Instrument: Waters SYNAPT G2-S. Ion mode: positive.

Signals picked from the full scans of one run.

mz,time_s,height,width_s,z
230.138,152,3.6e4,4,1
252.120,152,1.6e4,6,1
212.128,152,1.1e4,4,1
373.146,152,8.5e3,4,-
316.211,153,3.6e4,4,1
226.143,156,8.9e3,4,-
270.079,158,8.9e3,14,-
206.081,159,8.7e3,3,-
239.139,160,4.8e4,4,1
134.096,160,2.7e4,4,1
305.110,160,1.4e4,5,-
197.128,160,1.4e4,4,1
242.139,160,1.3e4,4,1
271.060,161,3.6e4,5,1
226.144,161,1.2e4,5,1
191.118,163,1.6e4,4,-
289.115,164,1.9e4,3,-
252.159,164,1.7e4,5,1
162.091,164,1.1e4,5,-
105.070,166,1.6e4,4,1
230.079,166,1.6e4,4,-
133.065,166,1.4e4,4,-
208.097,166,1.4e4,4,-
453.132,166,1.1e4,4,-
220.064,168,3.6e4,5,1
267.136,168,2.5e4,6,-
145.990,168,9.5e3,5,1
170.117,170,1.2e4,4,-
309.144,173,3.8e4,3,1
177.164,174,5.3e4,4,1
411.198,174,3.0e4,5,1
271.060,174,1.1e4,5,1
121.101,174,8.7e3,6,1
213.185,174,8.5e3,6,-
170.060,175,1.1e4,4,-
273.075,176,2.1e4,4,1
146.060,177,1.3e4,5,-
118.065,177,1.3e4,5,1
130.065,180,1.7e4,4,-
186.112,180,1.4e4,5,-
